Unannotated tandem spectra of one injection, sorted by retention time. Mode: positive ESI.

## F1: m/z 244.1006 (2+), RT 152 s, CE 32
[84.0445,198] [110.0713,467] [129.1022,324] [136.0758,1000] [165.0549,213] [176.0820,325] [182.0801,208] [221.1036,903] [235.5875,732] [236.0890,179] [249.0981,843] [261.0987,363] [289.0927,300] [430.1699,324]

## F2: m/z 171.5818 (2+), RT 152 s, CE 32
[72.0445,242] [89.0709,432] [110.0716,474] [114.9709,197] [132.0814,277] [139.0039,250] [140.0659,455] [143.0715,179] [155.1182,677] [156.0757,189] [157.0182,929] [158.0167,1000] [163.0688,398] [170.0599,361]

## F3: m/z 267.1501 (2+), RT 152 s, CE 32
[84.0809,229] [86.0965,157] [106.0500,107] [129.1024,1000] [198.1239,251] [226.1187,377] [244.1292,536] [260.1970,136] [329.2191,71] [339.2027,91] [357.2127,257] [444.2446,60] [462.2557,335] [463.2588,66]

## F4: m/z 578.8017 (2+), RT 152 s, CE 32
[84.0809,88] [110.0715,123] [129.1023,278] [130.0500,70] [140.0706,58] [147.0764,91] [195.0869,77] [203.1027,151] [231.0970,108] [234.1082,105] [240.1343,96] [419.2249,77] [556.2847,98] [578.8022,1000]

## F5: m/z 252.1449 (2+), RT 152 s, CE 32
[84.0443,256] [110.0715,671] [129.1023,217] [130.0501,298] [136.0759,844] [176.0820,235] [181.0969,352] [215.5893,334] [221.1035,718] [235.5870,1000] [244.0975,289] [249.0986,860] [261.1003,191] [430.1712,533]

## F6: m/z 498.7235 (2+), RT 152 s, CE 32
[84.0444,253] [84.0806,176] [101.0713,122] [102.0553,50] [110.0716,303] [129.1025,213] [130.0868,67] [147.1131,114] [195.0769,57] [241.0824,108] [362.2032,78] [489.7178,88] [490.2116,61] [498.7226,1000]

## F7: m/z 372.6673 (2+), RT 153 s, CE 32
[70.0652,1000] [84.0441,146] [84.0812,114] [87.0554,452] [88.0393,215] [102.0547,137] [110.0715,192] [116.0706,654] [129.1019,185] [216.0989,252] [326.1220,114] [355.6413,264] [386.2119,165] [501.2446,316]

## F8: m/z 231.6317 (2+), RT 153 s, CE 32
[60.0448,198] [70.0289,555] [74.0237,137] [84.0808,308] [86.0965,435] [106.0499,439] [129.1024,1000] [183.9130,137] [198.1248,104] [213.9197,83] [218.0121,110] [226.1188,152] [244.1302,137] [347.2300,295]

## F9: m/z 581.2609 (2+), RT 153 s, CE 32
[84.0809,206] [105.0661,1000] [129.1024,763] [181.0611,395] [186.1241,295] [199.0718,205] [216.0980,982] [331.1234,253] [370.2138,216] [445.2413,670] [532.2729,210] [581.2612,571] [703.3400,386] [946.4274,616]

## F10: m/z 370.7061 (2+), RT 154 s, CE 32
[84.0808,151] [86.0964,387] [87.0553,160] [110.0714,1000] [129.1023,247] [132.1021,62] [155.0930,173] [249.0983,97] [266.1246,158] [296.6459,70] [305.1545,62] [314.1654,99] [362.1936,69] [370.7060,459]

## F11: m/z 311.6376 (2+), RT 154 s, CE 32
[60.0447,438] [72.0809,197] [84.0446,122] [88.0394,152] [105.0661,148] [106.0500,481] [110.0714,164] [127.0868,117] [142.0865,104] [175.0713,96] [187.1079,1000] [193.0821,121] [215.1029,257] [216.0986,260]

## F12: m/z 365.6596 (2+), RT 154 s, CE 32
[70.0652,295] [87.0554,143] [88.0395,101] [116.0706,249] [117.0370,316] [130.0503,284] [134.0637,115] [138.0552,248] [168.0647,124] [202.0531,133] [220.0640,1000] [237.0908,393] [291.1010,194] [501.2424,130]

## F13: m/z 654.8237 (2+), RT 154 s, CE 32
[101.0706,92] [106.0500,58] [110.0713,114] [129.1024,599] [186.1250,49] [193.0817,52] [216.0971,78] [558.7879,70] [559.2876,68] [602.3046,67] [645.8189,65] [646.3099,130] [646.8137,53] [654.8242,1000]

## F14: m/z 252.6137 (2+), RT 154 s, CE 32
[84.0445,757] [84.0811,321] [86.0967,301] [110.0717,476] [129.1023,656] [130.0499,969] [136.0753,369] [147.0781,255] [181.0976,1000] [209.0919,246] [221.1025,386] [226.1206,234] [235.5872,384] [249.0998,302]

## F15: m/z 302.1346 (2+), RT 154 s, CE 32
[70.0653,40] [84.0444,31] [86.0957,17] [116.0707,493] [127.0863,51] [130.0501,64] [141.0662,17] [169.0612,33] [173.0923,1000] [187.0713,36] [187.1084,18] [284.0485,23] [284.1239,34] [302.1349,47]

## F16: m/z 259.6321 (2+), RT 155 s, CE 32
[70.0653,263] [72.0809,365] [85.0286,375] [88.0394,357] [99.0442,321] [102.0551,149] [127.0870,292] [142.0859,153] [152.0709,210] [187.1080,867] [242.1136,179] [286.1510,232] [304.1615,1000] [403.2296,163]

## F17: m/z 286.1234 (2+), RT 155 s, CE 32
[70.0652,227] [89.0708,94] [110.0712,88] [112.0873,126] [157.1078,143] [235.6009,152] [246.1169,155] [250.6062,188] [262.1129,1000] [262.6146,220] [271.1166,187] [277.1185,238] [355.1649,89] [470.1917,373]

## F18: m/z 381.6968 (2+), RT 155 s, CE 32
[70.0650,81] [72.0810,109] [84.0803,67] [87.0553,56] [88.0391,91] [110.0716,1000] [129.1028,74] [155.0925,55] [164.1173,51] [209.1399,155] [237.1358,69] [325.1531,125] [377.1736,133] [381.6952,701]

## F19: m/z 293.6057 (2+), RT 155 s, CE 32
[84.0809,352] [86.0965,218] [128.1075,102] [132.1021,134] [161.0330,121] [204.0849,173] [212.1298,93] [230.1389,392] [248.0995,131] [248.1512,91] [258.1340,381] [270.1017,189] [276.1443,1000] [279.1057,222]

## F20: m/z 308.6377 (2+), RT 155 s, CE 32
[70.0289,326] [70.0653,1000] [74.0238,102] [88.0391,98] [112.0876,60] [116.0707,661] [251.5985,262] [255.1085,112] [272.1346,103] [300.1249,69] [386.2053,117] [387.1610,266] [501.2153,246] [502.1945,263]

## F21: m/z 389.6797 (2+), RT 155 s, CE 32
[86.0964,234] [110.0715,138] [244.6056,158] [245.0992,179] [253.6110,187] [293.6055,130] [302.6115,187] [311.1247,454] [324.6234,111] [333.1378,526] [333.6378,142] [367.6670,499] [368.1669,133] [389.6795,1000]

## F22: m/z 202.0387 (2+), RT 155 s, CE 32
[70.0650,50] [72.0807,208] [98.9749,48] [124.0076,113] [128.1078,48] [129.1387,49] [140.0714,50] [142.0178,336] [160.0279,102] [184.0284,1000] [184.0657,53] [202.0392,923] [220.0489,105] [304.1605,83]

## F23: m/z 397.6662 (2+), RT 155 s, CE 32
[84.0811,327] [86.0965,715] [110.0716,894] [138.0662,409] [252.5914,372] [253.0860,268] [261.5972,409] [292.0482,287] [296.6098,273] [310.1051,337] [332.1214,282] [375.6523,915] [376.1588,263] [397.6653,1000]

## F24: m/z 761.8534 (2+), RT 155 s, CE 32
[244.0930,128] [260.1246,376] [271.0793,134] [361.1613,150] [362.1519,124] [406.1787,265] [473.2214,172] [503.1765,159] [516.2630,180] [517.2502,442] [560.2933,351] [632.2776,351] [649.3035,1000] [761.8609,315]

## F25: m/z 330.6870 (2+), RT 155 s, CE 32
[70.0653,366] [72.0809,416] [84.0445,1000] [102.0551,667] [112.0873,212] [115.0868,448] [130.0502,248] [183.1130,890] [288.2036,302] [313.1685,417] [321.6821,505] [367.2096,359] [397.1822,281] [496.2509,301]

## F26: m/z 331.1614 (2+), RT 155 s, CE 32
[70.0653,311] [72.0809,396] [84.0445,933] [102.0551,713] [112.0871,226] [115.0868,241] [130.0502,290] [148.0608,202] [183.1131,1000] [367.2094,327] [397.1824,289] [433.2041,191] [468.2570,200] [496.2515,300]

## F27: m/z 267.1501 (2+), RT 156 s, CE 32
[84.0808,239] [86.0968,149] [106.0504,114] [129.1026,1000] [198.1220,248] [209.0902,71] [226.1188,393] [227.1099,80] [244.1294,521] [260.1960,159] [339.2094,88] [340.1907,68] [357.2122,254] [462.2592,456]

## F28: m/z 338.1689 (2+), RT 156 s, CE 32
[72.0808,609] [84.0444,759] [84.0807,348] [101.0712,281] [102.0553,291] [129.1023,1000] [130.0860,319] [147.1129,505] [181.0605,367] [227.0658,401] [257.1606,338] [258.1447,975] [275.1694,311] [355.1622,318]

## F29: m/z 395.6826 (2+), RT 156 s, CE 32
[72.0809,631] [84.0444,520] [84.0812,347] [110.0717,231] [129.1025,1000] [134.0451,188] [239.1524,180] [240.1332,323] [262.1399,356] [267.0579,336] [337.1505,236] [355.1608,541] [373.1706,412] [390.1985,191]

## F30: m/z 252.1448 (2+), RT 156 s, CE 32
[70.0289,313] [70.0652,248] [72.0808,218] [84.0444,637] [110.0713,399] [112.0869,194] [130.0497,212] [136.0755,376] [181.0977,1000] [199.0957,239] [235.5847,262] [249.0980,284] [286.1508,328] [387.1620,245]

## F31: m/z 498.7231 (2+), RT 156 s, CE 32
[84.0445,241] [84.0808,185] [101.0710,124] [110.0716,279] [129.1023,169] [130.0863,94] [147.1135,108] [195.0771,65] [213.0879,49] [241.0805,82] [362.2047,78] [489.7198,59] [490.2132,76] [498.7233,1000]

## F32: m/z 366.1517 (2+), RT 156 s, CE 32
[70.0288,190] [70.0652,1000] [87.0554,114] [88.0393,452] [116.0708,772] [138.0549,241] [168.0656,128] [185.0554,227] [255.1087,124] [386.2082,124] [387.1575,132] [501.2380,240] [502.1952,113] [616.2484,127]

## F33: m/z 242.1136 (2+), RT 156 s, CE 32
[55.0544,303] [70.0652,545] [72.0808,488] [84.0444,505] [98.0234,251] [102.0550,345] [110.0238,338] [112.0872,382] [130.0498,527] [148.0608,270] [152.0707,1000] [183.9122,623] [286.1504,454] [304.1611,521]

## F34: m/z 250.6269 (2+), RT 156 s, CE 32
[70.0652,521] [72.0809,427] [84.0445,362] [88.0395,281] [102.0551,455] [112.0872,401] [127.0867,358] [130.0498,288] [141.1025,418] [152.0706,493] [157.1083,288] [187.1082,496] [286.1512,1000] [304.1607,343]

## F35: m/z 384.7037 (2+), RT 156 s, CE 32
[84.0444,112] [84.0808,126] [86.0965,191] [101.0710,57] [110.0714,1000] [129.1023,210] [130.0500,284] [147.0766,354] [155.0929,149] [249.0981,71] [266.1242,112] [367.1855,61] [381.1525,50] [384.7035,701]

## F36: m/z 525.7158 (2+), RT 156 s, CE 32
[83.0604,35] [110.0714,1000] [111.0749,37] [138.0664,52] [164.1182,124] [209.1398,298] [237.1348,178] [253.0930,67] [262.1032,36] [399.1633,34] [452.6810,94] [525.7183,465] [652.2700,39] [814.2988,64]

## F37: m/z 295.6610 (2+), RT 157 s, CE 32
[60.0448,321] [84.0445,391] [84.0809,218] [86.0966,430] [106.0501,1000] [110.0712,256] [129.1026,667] [220.1375,214] [226.1184,294] [231.1418,298] [238.1547,303] [259.1368,266] [277.1477,845] [337.1492,219]

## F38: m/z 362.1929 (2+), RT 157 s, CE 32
[84.0808,176] [86.0965,607] [110.0716,1000] [129.1020,159] [155.0936,160] [229.1227,89] [249.0663,237] [266.1243,187] [296.6452,407] [297.1459,110] [335.1090,94] [353.1870,104] [353.6843,95] [362.1982,522]

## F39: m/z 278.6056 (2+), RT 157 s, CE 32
[84.0809,114] [149.0241,103] [156.5717,120] [165.5766,217] [174.5817,106] [184.0677,104] [205.0789,552] [205.5794,104] [214.0845,1000] [214.5865,130] [223.0901,292] [261.1607,133] [269.5995,145] [278.6050,350]

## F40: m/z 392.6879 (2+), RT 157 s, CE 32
[70.0654,718] [84.0445,505] [84.0809,467] [88.0391,854] [110.0715,990] [129.1020,307] [133.0616,1000] [149.0237,503] [156.0773,271] [227.0668,309] [244.0921,285] [369.1378,485] [392.6822,402] [541.1800,610]

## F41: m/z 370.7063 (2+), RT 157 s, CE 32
[84.0810,107] [86.0966,381] [87.0554,111] [110.0717,1000] [129.1032,312] [155.0936,185] [249.1007,120] [266.1268,316] [305.1593,106] [305.6547,99] [314.1668,218] [348.2008,110] [362.1956,197] [370.7042,881]

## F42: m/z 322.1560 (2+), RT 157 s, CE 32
[70.0652,210] [72.0809,288] [84.0445,712] [102.0551,547] [112.0870,179] [130.0500,271] [148.0606,194] [157.1086,189] [183.1130,1000] [211.1082,133] [367.2088,351] [397.1829,308] [468.2562,214] [496.2518,315]

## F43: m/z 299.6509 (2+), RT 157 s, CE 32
[84.0444,866] [102.0550,425] [110.0714,819] [130.0501,1000] [147.0762,204] [178.1339,133] [199.0715,208] [223.1560,409] [251.1504,448] [281.0516,427] [282.1317,204] [365.1929,176] [434.2156,178] [452.2249,129]

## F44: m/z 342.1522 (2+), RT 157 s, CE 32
[70.0653,121] [72.0807,102] [112.0874,173] [115.0869,118] [183.1130,282] [201.1238,257] [211.1075,115] [241.1291,95] [342.1524,665] [385.2168,116] [416.1787,128] [532.2746,255] [661.3156,1000] [662.3109,233]

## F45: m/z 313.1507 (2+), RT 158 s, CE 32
[70.0653,208] [72.0809,349] [84.0445,464] [102.0551,127] [112.0869,145] [130.0500,127] [157.1087,230] [183.1130,1000] [211.1078,90] [367.2093,136] [369.1875,93] [397.1830,335] [415.1928,130] [496.2542,84]

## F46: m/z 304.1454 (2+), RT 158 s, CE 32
[60.0559,114] [70.0653,582] [72.0809,420] [84.0445,442] [112.0871,227] [115.0868,85] [140.0823,100] [157.1087,331] [175.1193,274] [183.1131,1000] [241.0827,86] [287.1348,226] [379.1737,94] [397.1830,508]

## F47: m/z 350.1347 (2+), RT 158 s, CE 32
[84.0443,933] [110.0716,951] [182.5636,318] [203.5738,511] [212.0864,820] [212.5801,345] [221.0924,1000] [221.5916,280] [276.6095,685] [285.6159,435] [332.1274,265] [341.1313,482] [350.1341,994] [404.2177,315]

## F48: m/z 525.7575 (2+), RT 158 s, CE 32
[110.0714,1000] [111.0738,42] [138.0654,61] [164.1184,114] [209.1394,310] [237.1352,169] [253.0935,74] [262.1028,39] [399.1595,43] [452.6824,89] [453.1815,48] [517.2090,46] [652.2653,50] [814.2924,61]

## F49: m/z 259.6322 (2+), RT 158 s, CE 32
[70.0654,178] [72.0808,269] [85.0284,218] [88.0390,268] [102.0555,140] [112.0873,182] [127.0867,263] [130.0505,179] [152.0708,146] [187.1081,765] [286.1504,176] [287.1384,147] [304.1616,1000] [403.2330,125]

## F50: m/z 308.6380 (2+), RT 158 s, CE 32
[70.0289,305] [70.0653,1000] [74.0236,84] [88.0399,76] [112.0872,64] [116.0707,597] [251.5983,254] [255.1070,105] [272.1355,109] [386.2086,94] [387.1603,247] [473.2097,63] [501.2168,236] [502.1927,270]

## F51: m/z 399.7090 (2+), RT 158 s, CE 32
[84.0445,156] [84.0808,151] [102.0552,74] [110.0715,1000] [129.1025,297] [130.0502,243] [147.0765,227] [167.0921,57] [195.0859,282] [216.1355,92] [258.1024,57] [290.1603,104] [391.1976,56] [399.7088,961]

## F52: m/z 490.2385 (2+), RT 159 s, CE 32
[72.0809,291] [74.0601,693] [84.0444,621] [84.0811,466] [101.0710,394] [106.0499,634] [119.0815,761] [129.1022,331] [175.0712,375] [193.0823,1000] [216.0975,353] [230.1136,714] [490.2427,428] [750.3638,302]

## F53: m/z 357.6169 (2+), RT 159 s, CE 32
[70.0652,328] [84.0446,1000] [102.0552,538] [110.0716,206] [112.0873,168] [129.1022,169] [130.0501,325] [185.1041,186] [261.5895,240] [275.5872,308] [284.5931,400] [297.1103,769] [297.6071,193] [306.1163,424]

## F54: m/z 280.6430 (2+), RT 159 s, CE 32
[70.0288,86] [72.0810,47] [127.0505,58] [183.1129,41] [243.6161,33] [252.1320,125] [265.0197,68] [266.9994,52] [274.1883,40] [283.0303,160] [289.1606,62] [299.0615,1000] [388.2302,135] [389.2211,33]

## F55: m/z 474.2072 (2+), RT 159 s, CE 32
[70.0654,349] [84.0814,241] [88.0395,573] [110.0715,701] [129.1023,755] [133.0611,1000] [186.1247,276] [227.0669,281] [244.0924,620] [261.1555,239] [445.2392,488] [474.2126,340] [532.2789,253] [704.3218,730]

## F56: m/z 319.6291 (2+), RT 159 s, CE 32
[70.0650,198] [84.0445,169] [84.0807,112] [102.0550,147] [110.0719,440] [148.0599,314] [255.1086,148] [319.6283,1000] [386.2102,170] [387.1584,119] [501.2366,273] [519.2124,125] [616.2718,656] [617.2669,164]

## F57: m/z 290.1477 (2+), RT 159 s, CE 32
[70.0648,276] [72.0808,412] [84.0444,984] [84.0808,140] [85.0286,183] [110.0716,309] [112.0875,182] [130.0506,180] [157.1090,192] [183.1129,1000] [267.1458,260] [351.1768,204] [367.2108,202] [369.1871,518]

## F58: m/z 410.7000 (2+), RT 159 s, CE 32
[72.0808,81] [83.0606,50] [84.0445,134] [84.0806,50] [88.0396,83] [110.0714,1000] [111.0742,55] [129.1019,67] [130.0502,49] [195.0875,59] [209.1390,84] [237.1338,48] [410.6992,870] [683.3272,86]

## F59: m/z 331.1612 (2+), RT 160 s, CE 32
[70.0651,191] [72.0807,310] [84.0444,640] [102.0551,705] [112.0866,246] [130.0497,324] [183.1132,1000] [201.1245,156] [211.1093,176] [367.2084,374] [397.1829,328] [433.2070,235] [468.2575,171] [496.2440,359]

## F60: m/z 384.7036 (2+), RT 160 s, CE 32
[84.0445,134] [84.0806,139] [86.0961,200] [110.0713,1000] [129.1026,208] [130.0499,273] [147.0763,313] [155.0931,129] [249.0970,65] [266.1253,131] [376.1119,56] [381.1452,74] [384.7032,661] [757.9930,54]

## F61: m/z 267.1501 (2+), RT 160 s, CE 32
[60.0445,107] [84.0439,102] [84.0808,249] [86.0964,162] [106.0502,216] [129.1024,1000] [198.1234,140] [209.0924,106] [226.1192,385] [244.1281,492] [260.1950,103] [339.2032,101] [357.2132,297] [462.2511,283]

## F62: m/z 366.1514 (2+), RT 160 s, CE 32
[70.0287,201] [70.0653,1000] [88.0394,493] [116.0706,794] [138.0555,168] [185.0566,196] [255.1110,105] [272.1356,98] [386.2080,131] [387.1649,110] [501.2385,245] [502.2020,116] [616.2463,146] [617.2223,96]

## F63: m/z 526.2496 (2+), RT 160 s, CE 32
[84.0445,90] [84.0813,42] [101.0709,78] [110.0714,254] [129.1022,64] [227.0657,48] [284.6690,77] [404.7104,47] [431.2725,124] [481.7274,53] [490.7260,47] [517.7379,42] [526.2503,1000] [568.3323,68]

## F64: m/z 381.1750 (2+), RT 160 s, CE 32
[60.0446,389] [70.0652,501] [84.0444,326] [110.0716,323] [141.0660,444] [175.1193,784] [183.0768,385] [200.1032,462] [228.0981,664] [304.1612,853] [357.6565,424] [372.6620,1000] [381.1743,606] [534.2536,680]

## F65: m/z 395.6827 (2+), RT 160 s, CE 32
[72.0809,621] [84.0445,517] [84.0808,339] [102.0550,218] [129.1024,1000] [181.0609,181] [227.0650,180] [239.1504,193] [240.1340,329] [262.1400,396] [267.0581,263] [337.1502,278] [355.1614,537] [373.1736,410]

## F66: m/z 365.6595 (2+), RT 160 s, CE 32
[70.0291,272] [70.0653,1000] [88.0395,479] [116.0708,822] [138.0552,223] [168.0660,121] [185.0558,190] [309.1118,131] [386.2081,149] [387.1590,119] [501.2395,284] [502.1964,113] [616.2454,183] [617.2239,102]

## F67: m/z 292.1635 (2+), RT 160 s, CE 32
[70.0288,190] [84.0810,317] [86.0967,362] [88.0396,549] [90.9478,189] [110.0714,1000] [156.0769,210] [159.0763,833] [234.6512,468] [251.1491,404] [266.1613,211] [284.1684,307] [292.1646,775] [397.2543,295]

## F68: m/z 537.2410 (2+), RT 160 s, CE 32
[84.0807,28] [110.0715,116] [129.1022,25] [424.2098,85] [424.7109,27] [437.6744,22] [492.7187,61] [493.2180,39] [501.7272,46] [502.2186,29] [528.7237,37] [537.2410,1000] [568.3362,18] [1051.4895,25]

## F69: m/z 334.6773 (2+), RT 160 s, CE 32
[70.0292,75] [70.0651,117] [72.0807,81] [84.0446,138] [110.0716,1000] [116.0711,89] [156.0770,537] [255.1096,200] [272.1387,126] [277.1638,112] [326.1684,75] [334.6783,688] [513.2825,170] [514.2679,81]

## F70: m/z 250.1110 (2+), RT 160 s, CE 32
[69.0701,83] [72.0809,81] [84.0812,89] [86.0964,1000] [110.0714,412] [136.0763,368] [146.0607,185] [156.0774,547] [186.0214,76] [204.0485,141] [232.0742,117] [253.0912,78] [271.1030,132] [386.1301,277]

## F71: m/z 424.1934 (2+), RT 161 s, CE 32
[72.0808,429] [84.0444,368] [84.0807,256] [96.0444,145] [101.0710,157] [102.0550,458] [124.0394,255] [129.1022,623] [141.0658,810] [159.0764,1000] [187.0713,530] [240.1338,171] [262.1395,208] [661.3157,211]

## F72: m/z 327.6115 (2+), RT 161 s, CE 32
[70.0655,335] [84.0446,399] [84.0806,206] [102.0550,216] [110.0715,533] [116.0712,156] [129.1023,356] [156.0771,560] [212.1037,143] [261.5854,161] [269.0447,141] [318.6065,279] [319.1703,1000] [327.6114,540]

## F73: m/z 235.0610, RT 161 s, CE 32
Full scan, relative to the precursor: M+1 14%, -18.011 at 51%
[60.9828,17] [70.0652,64] [84.0443,30] [102.0551,41] [110.0711,29] [116.0714,27] [186.9730,32] [189.0447,47] [207.0538,40] [217.0506,37] [235.0608,1000]

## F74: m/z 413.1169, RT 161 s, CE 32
[84.0452,139] [110.0715,1000] [224.2737,177] [314.7298,135] [413.1177,281]

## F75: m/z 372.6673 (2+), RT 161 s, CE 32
[70.0652,291] [83.0603,159] [84.0447,193] [84.0808,264] [87.0552,92] [88.0393,98] [101.0709,305] [116.0706,253] [129.1024,1000] [222.1237,104] [226.1205,121] [239.1506,309] [240.1342,408] [501.2447,88]

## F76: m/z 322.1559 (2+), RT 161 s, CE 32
[70.0288,351] [72.0809,1000] [84.0444,426] [84.0811,350] [102.0551,274] [110.0715,318] [127.0505,282] [129.1023,937] [159.0780,195] [183.1132,531] [226.1180,792] [240.1340,328] [367.2118,217] [373.1714,464]

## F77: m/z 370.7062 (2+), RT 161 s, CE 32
[84.0808,188] [86.0965,324] [87.0552,125] [110.0715,1000] [129.1024,246] [155.0932,176] [249.0986,141] [266.1243,189] [296.6461,126] [305.1575,83] [305.6551,66] [314.1642,136] [362.1953,145] [370.7062,777]

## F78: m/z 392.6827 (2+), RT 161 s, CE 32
[70.0652,47] [72.0808,113] [110.0714,769] [112.0870,57] [156.0769,547] [187.1076,208] [239.1502,64] [241.1297,66] [335.1694,345] [335.6706,89] [369.6798,58] [392.6825,1000] [486.2678,49] [629.2868,55]

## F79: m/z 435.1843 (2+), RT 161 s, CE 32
[84.0445,134] [84.0808,88] [102.0549,205] [124.0392,111] [129.1024,169] [141.0660,379] [159.0768,430] [187.0714,203] [324.0778,155] [342.1494,87] [435.1828,1000] [550.2592,109] [568.2689,92] [683.2959,214]

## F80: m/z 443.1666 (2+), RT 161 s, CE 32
[84.0810,87] [102.0550,103] [141.0658,126] [159.0764,145] [187.0716,98] [226.1024,170] [283.6160,176] [284.1097,107] [292.6218,135] [350.1344,250] [376.6480,225] [377.1465,93] [385.6531,153] [443.1664,1000]

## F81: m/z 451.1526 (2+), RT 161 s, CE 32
[84.0444,335] [84.0808,425] [102.0551,372] [124.0394,193] [129.1024,322] [141.0661,585] [159.0767,754] [187.0714,588] [291.6009,181] [358.1155,321] [384.6327,372] [442.1451,327] [442.6459,218] [451.1528,1000]

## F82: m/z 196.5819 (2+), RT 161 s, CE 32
[94.0653,109] [105.9348,177] [110.0716,442] [122.0718,85] [124.0756,85] [134.0601,304] [149.9612,278] [152.0706,437] [156.0771,190] [167.0929,280] [173.5793,1000] [174.0807,165] [196.5822,350] [213.0980,146]

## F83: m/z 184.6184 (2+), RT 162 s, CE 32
[55.0543,121] [70.0647,30] [72.0808,811] [86.0962,75] [110.0717,269] [144.9977,61] [156.0769,1000] [156.0987,31] [157.0805,41] [166.0593,40] [170.9968,60] [223.1536,32] [251.1488,92] [269.1612,138]

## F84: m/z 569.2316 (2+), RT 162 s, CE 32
[110.0714,1000] [138.0666,54] [164.1184,135] [209.1397,357] [237.1347,221] [253.0933,70] [452.6814,100] [516.7137,117] [517.2081,65] [560.2276,50] [560.7161,71] [569.2320,750] [652.2657,57] [901.3309,95]

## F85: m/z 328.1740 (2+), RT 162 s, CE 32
[84.0445,342] [84.0809,176] [86.0965,75] [102.0551,149] [110.0714,485] [129.1024,380] [156.0769,691] [195.0768,58] [269.1606,105] [296.1657,75] [310.1637,60] [310.6577,58] [319.1689,1000] [319.6699,318]

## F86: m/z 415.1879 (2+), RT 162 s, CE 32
[72.0809,379] [84.0445,356] [84.0808,424] [102.0551,200] [129.1024,1000] [141.0660,305] [159.0766,360] [187.0713,214] [240.1343,320] [262.1398,308] [355.1613,202] [373.1722,223] [406.6760,226] [415.1870,383]

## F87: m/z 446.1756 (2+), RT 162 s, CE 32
[84.0446,136] [84.0806,215] [110.0714,100] [129.1018,125] [324.0804,171] [324.1656,124] [410.1311,101] [419.1346,219] [419.6309,99] [435.2340,169] [446.1750,1000] [568.2744,228] [683.2941,84] [869.3725,151]

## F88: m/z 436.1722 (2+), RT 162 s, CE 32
[84.0444,378] [84.0810,286] [102.0551,463] [110.0713,244] [124.0394,264] [129.1026,472] [141.0661,874] [159.0767,1000] [187.0717,471] [324.0811,258] [342.6540,234] [418.1638,223] [427.1691,205] [684.3023,405]

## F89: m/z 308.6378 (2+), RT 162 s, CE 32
[70.0288,458] [70.0653,1000] [72.0810,94] [86.0963,306] [88.0390,109] [110.0713,131] [112.0866,96] [116.0705,652] [251.5997,295] [255.1084,105] [272.1362,97] [387.1566,270] [501.2127,240] [502.1804,291]

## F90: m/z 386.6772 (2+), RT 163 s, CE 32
[72.0809,739] [84.0445,348] [84.0808,342] [129.1023,1000] [134.0448,192] [181.0609,158] [239.1503,207] [240.1347,320] [262.1396,383] [337.1504,308] [355.1612,534] [372.1881,190] [373.1725,421] [390.1978,178]

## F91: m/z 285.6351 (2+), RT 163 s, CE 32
[60.0559,92] [70.0652,202] [84.0444,105] [102.0550,61] [110.0715,1000] [112.0871,90] [156.0770,501] [241.1292,126] [249.0991,81] [262.6328,113] [267.1089,92] [285.6352,916] [387.1986,193] [415.1937,172]

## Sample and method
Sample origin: Homo sapiens
Instrument: Thermo Q Exactive HF-X Orbitrap
Sample: material: seminal plasma; birth outcome: Live birth; clinical group: low semen quality; seminal quality: LSQ
Data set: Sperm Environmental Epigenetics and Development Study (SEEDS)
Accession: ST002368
